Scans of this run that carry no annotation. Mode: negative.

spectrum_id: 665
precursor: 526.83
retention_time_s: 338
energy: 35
data:
  - [428.58, 999]
  - [429.28, 17]
  - [508.51, 11]

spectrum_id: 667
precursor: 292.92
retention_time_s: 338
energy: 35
data:
  - [194.85, 999]

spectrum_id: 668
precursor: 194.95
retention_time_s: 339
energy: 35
data:
  - [96.83, 38]
  - [176.81, 999]

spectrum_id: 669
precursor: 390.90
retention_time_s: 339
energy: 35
data:
  - [253.11, 14]
  - [292.72, 999]

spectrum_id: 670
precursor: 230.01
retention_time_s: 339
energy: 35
data:
  - [96.95, 23]
  - [131.87, 999]
  - [132.91, 21]

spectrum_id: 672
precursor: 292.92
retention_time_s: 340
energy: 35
data:
  - [194.84, 999]

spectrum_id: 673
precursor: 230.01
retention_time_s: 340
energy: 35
data:
  - [96.96, 16]
  - [131.89, 999]
  - [133.01, 19]

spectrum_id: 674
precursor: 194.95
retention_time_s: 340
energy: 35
data:
  - [96.93, 36]
  - [176.83, 999]

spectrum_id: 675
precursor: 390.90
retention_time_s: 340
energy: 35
data:
  - [292.76, 999]

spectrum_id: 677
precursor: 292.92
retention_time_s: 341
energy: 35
data:
  - [194.87, 999]

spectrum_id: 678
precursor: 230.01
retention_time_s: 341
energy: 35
data:
  - [96.93, 11]
  - [131.92, 999]
  - [132.93, 15]

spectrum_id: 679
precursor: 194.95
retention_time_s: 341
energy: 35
data:
  - [96.99, 35]
  - [176.84, 999]

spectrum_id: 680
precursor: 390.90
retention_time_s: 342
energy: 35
data:
  - [252.96, 17]
  - [292.74, 999]

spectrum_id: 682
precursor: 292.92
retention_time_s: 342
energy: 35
data:
  - [194.83, 999]

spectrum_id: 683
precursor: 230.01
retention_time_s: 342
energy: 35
data:
  - [131.88, 999]
  - [132.93, 17]

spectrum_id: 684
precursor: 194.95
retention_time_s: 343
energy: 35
data:
  - [96.98, 32]
  - [176.88, 999]

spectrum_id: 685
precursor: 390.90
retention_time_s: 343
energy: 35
data:
  - [253.04, 14]
  - [292.78, 999]

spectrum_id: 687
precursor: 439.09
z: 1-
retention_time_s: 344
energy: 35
data:
  - [130.98, 15]
  - [160.96, 155]
  - [179.11, 29]
  - [184.89, 14]
  - [219.11, 20]
  - [233.09, 24]
  - [244.99, 25]
  - [250.76, 66]
  - [259.09, 999]
  - [259.95, 50]
  - [262.58, 27]
  - [276.95, 426]
  - [277.80, 108]
  - [280.67, 23]
  - [282.19, 18]
  - [292.88, 28]
  - [302.77, 18]
  - [318.70, 22]
  - [339.35, 44]
  - [341.05, 480]
  - [342.11, 131]
  - [379.06, 41]
  - [409.02, 19]
  - [420.87, 500]
  - [421.94, 108]

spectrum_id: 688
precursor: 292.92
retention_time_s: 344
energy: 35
data:
  - [194.88, 999]

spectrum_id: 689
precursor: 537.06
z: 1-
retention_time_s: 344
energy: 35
data:
  - [194.93, 30]
  - [439.03, 999]

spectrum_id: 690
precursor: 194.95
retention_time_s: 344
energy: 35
data:
  - [96.85, 28]
  - [129.03, 21]
  - [158.88, 20]
  - [176.84, 999]

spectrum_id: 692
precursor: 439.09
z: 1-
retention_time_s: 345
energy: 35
data:
  - [143.01, 13]
  - [161.02, 61]
  - [178.96, 36]
  - [233.09, 14]
  - [259.01, 999]
  - [259.94, 31]
  - [264.16, 12]
  - [276.94, 414]
  - [278.05, 41]
  - [341.01, 642]
  - [342.12, 45]
  - [421.16, 237]
  - [422.22, 29]

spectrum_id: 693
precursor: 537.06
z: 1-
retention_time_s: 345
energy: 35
data:
  - [176.89, 10]
  - [195.04, 34]
  - [439.02, 999]

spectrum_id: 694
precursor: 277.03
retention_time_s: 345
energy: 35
data:
  - [96.79, 999]

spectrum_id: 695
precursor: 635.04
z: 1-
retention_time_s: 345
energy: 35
data:
  - [242.06, 156]
  - [291.98, 94]
  - [376.95, 47]
  - [397.25, 41]
  - [432.50, 39]
  - [471.35, 28]
  - [536.65, 999]
  - [545.38, 43]
  - [573.00, 66]
  - [596.95, 52]
  - [603.03, 52]

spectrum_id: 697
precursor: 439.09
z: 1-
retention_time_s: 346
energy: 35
data:
  - [259.00, 999]
  - [260.02, 104]
  - [262.87, 20]
  - [276.92, 370]
  - [278.22, 17]
  - [338.98, 14]
  - [341.03, 664]
  - [342.18, 107]
  - [421.03, 294]
  - [421.96, 85]

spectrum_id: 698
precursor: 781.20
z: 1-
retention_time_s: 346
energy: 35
data:
  - [439.01, 999]

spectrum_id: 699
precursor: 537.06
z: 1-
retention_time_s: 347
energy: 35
data:
  - [195.04, 43]
  - [438.99, 999]

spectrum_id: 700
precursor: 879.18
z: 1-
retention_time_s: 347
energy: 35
data:
  - [439.08, 481]
  - [517.66, 58]
  - [535.12, 118]
  - [536.71, 698]
  - [537.36, 64]
  - [605.20, 82]
  - [740.76, 71]
  - [780.74, 999]
  - [859.32, 73]

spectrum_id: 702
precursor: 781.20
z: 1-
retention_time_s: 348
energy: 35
data:
  - [438.97, 999]

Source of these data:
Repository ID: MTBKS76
